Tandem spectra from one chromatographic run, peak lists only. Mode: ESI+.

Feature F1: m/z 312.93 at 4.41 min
strong (>30%): 215.90 224.90 269.91 276.92 286.91 288.93 294.92 311.22 312.92
medium (5-30%): 126.94 127.11 251.90 254.43 256.87 258.89 260.90 263.43 264.88 272.89 277.18 279.92 296.92

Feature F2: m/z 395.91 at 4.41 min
strong (>30%): 183.21 193.94 227.10 247.88 284.91 290.90 293.40 310.91 339.13 340.38 340.88 354.89 355.87 362.85 362.88 365.37 372.90 373.37 373.89 374.19 377.91 395.91

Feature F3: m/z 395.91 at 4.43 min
strong (>30%): 156.97 212.91 269.92 291.86 293.91 299.90 322.34 326.07 327.88 329.41 336.87 348.86 350.22 352.36 353.89 358.87 359.89 373.38 374.89 377.90 388.85 395.91

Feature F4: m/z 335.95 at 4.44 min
strong (>30%): 258.90 276.91 278.90 283.90 285.21 285.90 287.93 290.89 294.56 294.92 294.94 295.91 302.40 310.42 312.88 312.93 317.94 327.87
medium (5-30%): 259.91 266.04 284.02 294.99

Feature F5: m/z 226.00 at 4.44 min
strong (>30%): 101.95 104.96 114.83 138.96 140.96 143.96 156.98 161.01 166.96 174.99 184.97 186.97 191.94 193.95 199.96 202.95 202.99 207.99 209.96 210.95 214.94 221.62

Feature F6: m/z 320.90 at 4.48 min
strong (>30%): 180.95 214.93 238.90 243.45 245.87 254.91 274.93 276.93 278.91 278.96 281.89 282.24 290.90 294.90 295.56 296.89 297.89 298.93 299.90 300.40 300.90 308.91

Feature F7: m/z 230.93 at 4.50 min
strong (>30%): 127.44 156.92 168.61 173.93 186.05 186.94 191.93 192.44 192.94 193.96 194.46 195.73 195.90 195.93 196.77 198.08 199.94 207.24 212.92 216.45 229.14 231.18

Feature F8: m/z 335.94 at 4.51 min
strong (>30%): 276.90 278.90 293.19 294.92 300.26 312.93 314.93
medium (5-30%): 196.95 252.90 272.88 275.90 280.06 284.89 287.91 291.40 296.92 297.93 299.40 308.89 313.22 326.92 332.39

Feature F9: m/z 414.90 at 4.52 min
strong (>30%): 162.34 212.92 270.94 272.51 282.92 298.86 299.90 301.88 312.91 336.89 339.89 342.37 344.84 347.86 350.86 361.87 368.38 370.87 373.88 375.52 380.84 381.50

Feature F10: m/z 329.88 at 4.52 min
strong (>30%): 179.00 190.64 195.91 225.90 233.41 245.89 250.90 264.91 274.91 282.91 290.90 291.40 297.91 298.39 298.57 299.91 303.42 305.91 309.90 320.41 327.88 329.89

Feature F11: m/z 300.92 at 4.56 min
strong (>30%): 164.98 175.96 176.90 193.41 204.06 212.92 213.39 228.41 236.94 248.93 249.05 249.95 252.91 258.94 259.92 261.93 269.96 275.43 277.93 280.89 281.05 284.92

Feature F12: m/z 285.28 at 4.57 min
strong (>30%): 208.38 224.91 227.41 231.16 233.89 234.95 239.93 242.90 243.91 251.91 252.91 253.47 254.91 256.56 260.92 262.95 267.96 268.43 269.92 270.42 274.90 282.90

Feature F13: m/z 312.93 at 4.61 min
strong (>30%): 276.91 294.92
medium (5-30%): 134.94 189.50 197.89 231.22 248.94 254.88 258.90 260.89 261.92 263.89 268.92 271.12 286.90 288.93 290.99 292.12 296.91 300.40 308.92 312.93

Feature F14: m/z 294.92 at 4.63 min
strong (>30%): 158.92 186.93 196.90 212.93 214.92 226.94 230.93 233.89 235.91 245.43 254.42 258.81 260.91 264.99 269.89 269.92 271.92 274.40 275.98 276.91 277.25 286.29

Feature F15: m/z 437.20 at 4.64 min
strong (>30%): 213.33 249.94 253.41 265.89 329.88 332.87 344.74 350.40 350.88 368.88 369.61 369.88 372.56 396.40 396.88 400.91 408.84 414.89 415.89 421.82 423.33 430.18

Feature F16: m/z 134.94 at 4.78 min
strong (>30%): 97.96 98.46 106.97 115.97 116.48 116.94 124.98 133.08 134.94 134.97
medium (5-30%): 115.47

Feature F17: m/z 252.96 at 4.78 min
strong (>30%): 198.93 216.94 234.95 236.95 252.96
medium (5-30%): 165.90 183.94 187.69 200.93 203.92 215.06 216.39 217.94 218.47 220.46 222.43 226.96 231.43 231.93 235.95 240.06 242.43

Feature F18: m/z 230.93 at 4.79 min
strong (>30%): 175.12 184.13 186.94 187.46 190.42 195.92 200.95 212.92 229.14 230.94
medium (5-30%): 119.87 132.91 149.11 174.98 185.47 193.95 194.94 196.90 198.93 209.95 211.43 221.93

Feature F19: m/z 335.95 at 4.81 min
strong (>30%): 177.71 203.31 231.91 235.86 250.91 254.88 276.91 289.17 294.92 308.91 310.06 310.92 312.93 313.21 314.93 317.93 320.41 321.90 331.21
medium (5-30%): 230.93 272.07 296.91

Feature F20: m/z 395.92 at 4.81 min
strong (>30%): 162.21 214.92 257.11 258.93 289.49 291.86 293.61 303.42 309.81 312.88 318.87 319.38 327.90 337.87 354.05 354.89 356.84 359.87 372.90 377.90 378.87 395.92

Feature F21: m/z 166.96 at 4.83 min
strong (>30%): 103.30 106.96 124.97 125.99 140.57 140.95 142.98 148.02
medium (5-30%): 99.89 116.41 134.98 137.45 143.49 144.00 144.36 147.02 156.97 165.43 167.01
weak (<5%): 136.48

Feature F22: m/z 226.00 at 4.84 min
strong (>30%): 105.93 121.95 138.97 141.07 148.95 157.00 159.97 166.96 172.97 182.94 184.97 185.97 189.14 191.95 194.13 195.42 200.15 200.95 201.45 201.60 207.98
medium (5-30%): 167.97

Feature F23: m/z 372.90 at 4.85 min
strong (>30%): 208.88 320.24 354.89 355.37 355.89 356.87 371.16
medium (5-30%): 252.70 264.89 265.59 270.44 304.92 322.90 326.02 336.88 337.38 338.90 339.87 355.92 356.90 367.38 372.90

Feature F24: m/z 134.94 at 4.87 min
strong (>30%): 102.51 106.96 116.93 117.00 124.97 125.98 126.01 134.94
medium (5-30%): 115.56 115.97 118.60 118.92 121.09 124.31 127.75 130.76 134.89

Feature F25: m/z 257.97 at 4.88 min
strong (>30%): 216.94 234.95
medium (5-30%): 140.93 141.00 158.95 160.37 180.92 186.78 187.92 198.92 200.93 207.92 214.44 218.93 230.93 232.93 237.97 242.95 250.93 250.96 251.44 257.96

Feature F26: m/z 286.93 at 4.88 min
strong (>30%): 170.91 177.12 179.01 207.90 211.92 220.94 224.90 226.92 231.43 234.95 238.55 239.88 240.92 240.95 244.94 260.26 260.91 261.41 261.91 263.93 265.66 269.93

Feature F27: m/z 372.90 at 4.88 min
strong (>30%): 259.23 318.86 324.21 328.19 329.89 354.88 371.16 372.90
medium (5-30%): 235.35 292.37 296.35 296.88 297.07 299.90 317.57 320.87 320.99 326.97 331.38 336.87 343.39 355.88

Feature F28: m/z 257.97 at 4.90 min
strong (>30%): 162.93 163.97 198.92 199.14 200.95 212.89 212.91 216.94 219.92 232.42 232.93 232.95 234.95 236.95 238.59 238.94 247.93 252.95 252.98 256.45 257.97 258.28

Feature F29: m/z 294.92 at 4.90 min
strong (>30%): 140.91 158.93 186.91 216.62 224.89 232.93 242.92 251.91 255.19 255.91 257.98 258.91 259.91 262.08 264.87 267.40 269.92 271.90 275.79 276.00 295.01 295.17

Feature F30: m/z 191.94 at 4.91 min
strong (>30%): 108.28 108.91 115.97 117.93 121.97 126.94 132.96 149.06 156.96 163.97 165.96 168.45 175.00 187.85 190.16 192.14
medium (5-30%): 145.98 175.14

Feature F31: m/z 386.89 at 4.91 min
strong (>30%): 272.90 287.49 291.39 294.86 298.39 299.92 300.88 306.90 318.89 320.88 328.37 328.88 333.92 336.92 346.86 346.90 362.03 362.40 364.90 365.15 365.90 370.87

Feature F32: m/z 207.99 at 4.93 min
strong (>30%): 138.96 166.96 174.44 174.99 175.48 184.97
medium (5-30%): 104.96 120.96 121.11 144.00 148.95 152.95 157.84 157.93 162.94 172.46 174.95 176.45 187.46 188.46 190.10 193.97

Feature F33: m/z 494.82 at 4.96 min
strong (>30%): 171.32 232.94 251.15 314.39 330.37 332.86 334.88 340.39 389.85 398.85 411.33 415.84 417.85 433.83 435.82 436.79 438.15 451.86 457.82 460.06 469.83 478.81

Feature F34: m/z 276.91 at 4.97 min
strong (>30%): 134.94 180.95 198.93 198.96 216.94 217.95 234.95 235.95 236.95 257.97
medium (5-30%): 105.94 138.97 181.54 199.93 204.43 218.94 230.93 234.04 241.43 252.96 256.93 258.00

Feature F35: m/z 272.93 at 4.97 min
strong (>30%): 198.93 208.95 216.94 234.95 252.96 257.97 269.92
medium (5-30%): 134.94 158.93 191.94 195.80 195.92 203.92 211.42 214.91 230.92 239.94 252.92 253.92 268.92 269.41 273.17

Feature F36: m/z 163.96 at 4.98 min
strong (>30%): 114.48 116.93 124.97 125.99 126.96 127.81 128.98 133.98 138.94 142.98 143.48 144.00 145.00 156.95 159.38
medium (5-30%): 129.90

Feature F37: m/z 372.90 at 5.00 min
strong (>30%): 236.90 268.37 270.91 276.92 283.77 284.86 302.40 305.69 306.88 320.88 325.40 329.88 334.90 335.88 336.39 336.88 337.89 338.88 351.91 354.89 354.94 372.90

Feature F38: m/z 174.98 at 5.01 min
strong (>30%): 97.96 106.99 136.97 138.95 138.96 142.37 142.99 149.48 156.97 158.00 162.97 165.06 174.97
medium (5-30%): 115.97 117.00 129.34 143.95 147.04 149.97 159.97 161.96 167.03

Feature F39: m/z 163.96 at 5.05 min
strong (>30%): 115.97 122.04 125.99 126.58 131.06 133.98 134.51 134.94 141.96 142.98 144.00 144.63 146.45 159.58 163.96

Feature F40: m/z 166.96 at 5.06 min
strong (>30%): 97.96 115.97 120.95 123.49 125.99 126.98 127.98 128.99 135.99 136.48 144.00 145.52 145.99 146.49 157.00 166.96
medium (5-30%): 126.26 140.95 145.95 147.37 167.06

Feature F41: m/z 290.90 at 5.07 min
strong (>30%): 101.95 109.07 144.00 224.90 227.57 228.96 230.89 230.92 234.96 235.09 237.40 245.10 250.88 256.42 257.98 264.42 265.93 266.42 272.88 277.00 279.42 281.12

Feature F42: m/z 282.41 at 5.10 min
strong (>30%): 167.15 176.94 183.10 189.96 197.90 215.89 222.95 233.90 244.94 246.41 251.91 252.91 257.57 258.90 260.91 261.91 262.41 266.90 268.41 269.92 270.42 270.92

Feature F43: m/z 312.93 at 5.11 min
strong (>30%): 276.91 294.92
medium (5-30%): 214.06 218.86 236.89 243.40 260.92 263.42 264.87 265.89 268.94 269.91 273.42 276.07 291.41 291.90 292.39 295.91 296.91 299.91 312.93 313.21

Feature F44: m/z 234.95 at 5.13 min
strong (>30%): 167.94 174.95 182.94 187.95 193.95 197.08 198.93 201.96 202.95 204.94 209.95 212.96 216.94 230.93 234.95
medium (5-30%): 155.92 169.97 173.93 191.47 191.94 193.98 200.95

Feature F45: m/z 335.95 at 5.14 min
strong (>30%): 276.91 294.92 295.93 313.41
medium (5-30%): 187.99 197.61 225.39 235.96 245.04 258.90 266.19 277.87 286.55 289.38 290.90 291.90 292.89 306.36 312.41 312.93 317.93 319.93

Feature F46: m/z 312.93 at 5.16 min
strong (>30%): 230.94 232.92 238.90 246.91 255.56 256.89 258.90 276.91 278.94 281.88 283.61 291.15 292.58 294.92 296.91 299.90 308.91 312.93
medium (5-30%): 241.91 260.24 278.91 288.92

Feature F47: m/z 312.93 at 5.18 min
strong (>30%): 198.13 214.93 230.93 260.91 267.88 269.92 272.92 276.91 281.43 282.57 282.93 290.91 294.92 295.92 300.91 312.93
medium (5-30%): 220.07 225.86 232.93 238.90 243.92 251.92

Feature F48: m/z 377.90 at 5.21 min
strong (>30%): 239.06 268.92 285.86 291.40 300.86 307.86 310.89 313.20 320.90 321.03 324.85 330.89 331.21 332.89 334.04 334.91 339.40 340.92 347.56 354.93 360.89 366.89

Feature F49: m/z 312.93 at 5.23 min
strong (>30%): 232.45 248.05 251.13 251.91 258.89 259.90 260.91 269.92 276.91 277.90 290.90 294.92 297.57 299.90 312.93 312.96
medium (5-30%): 170.92 204.89 224.72 278.43 291.41 297.92

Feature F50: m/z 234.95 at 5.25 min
strong (>30%): 198.93 213.93 216.94 234.95
medium (5-30%): 120.18 170.97 173.93 180.92 182.94 183.95 186.93 191.94 195.00 196.94 209.95 214.92 218.94 219.72 221.93 223.94 225.48 230.93

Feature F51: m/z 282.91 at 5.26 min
strong (>30%): 174.93 175.93 198.93 203.95 207.88 215.89 215.92 224.89 227.89 236.91 242.90 243.41 244.94 251.92 257.24 260.92 261.42 267.05 268.93 269.92 270.93 278.02

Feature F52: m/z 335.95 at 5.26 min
strong (>30%): 120.61 152.95 184.97 188.06 197.94 224.17 224.92 264.90 276.91 277.90 278.92 286.58 286.90 291.88 294.85 294.92 295.91 308.90 311.36 312.93 314.93 328.37

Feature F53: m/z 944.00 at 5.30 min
strong (>30%): 838.13 944.00
medium (5-30%): 171.02 734.00 759.64 806.98 837.10 847.62 850.70 930.49

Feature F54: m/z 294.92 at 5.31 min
strong (>30%): 126.07 150.14 158.93 194.94 204.93 214.92 215.89 216.01 216.94 218.90 221.87 222.89 226.13 250.94 251.92 254.42 258.90 269.58 269.92 270.95 274.41 277.03

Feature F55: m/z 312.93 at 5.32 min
strong (>30%): 194.43 200.95 244.06 257.88 258.90 263.08 270.92 276.91 277.91 278.94 283.10 294.92 296.34 300.41 301.90 312.93 313.24
medium (5-30%): 227.91 249.92 281.40 299.91 301.92

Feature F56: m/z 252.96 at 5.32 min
strong (>30%): 216.94 234.95
medium (5-30%): 101.04 130.18 145.42 154.91 158.93 177.01 188.95 195.43 198.93 200.94 203.95 206.43 227.95 230.93 236.95 242.45 248.94 250.87 251.04 252.96

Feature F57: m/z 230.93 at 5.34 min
strong (>30%): 116.34 139.93 146.92 164.93 168.93 173.09 184.96 186.94 187.11 189.27 190.95 191.88 191.94 191.95 196.97 198.45 200.44 208.95 209.96 212.92 213.92 229.14

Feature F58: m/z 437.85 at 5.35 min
strong (>30%): 229.13 269.98 274.90 282.89 314.86 329.88 333.87 335.84 342.83 343.85 354.88 360.85 368.89 372.86 375.36 378.88 383.37 394.85 396.66 396.88 414.89 415.16

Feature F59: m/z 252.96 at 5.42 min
strong (>30%): 216.94 217.94 234.95 236.94 252.96
medium (5-30%): 100.44 163.97 180.13 182.94 194.89 197.53 198.09 198.93 199.44 211.98 212.92 217.15 219.11 232.93 235.94 239.94 240.94

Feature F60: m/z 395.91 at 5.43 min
strong (>30%): 215.89 241.94 256.89 262.90 277.89 303.84 319.90 325.17 331.37 331.57 354.88 355.89 372.34 372.90 374.86 375.80 377.90 378.90 385.36 394.21 395.92
medium (5-30%): 338.88

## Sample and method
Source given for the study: Montastraea annularis
Acquired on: maXis
Run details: method: maXis
Dataset: M annularis microbial community isolates
MassIVE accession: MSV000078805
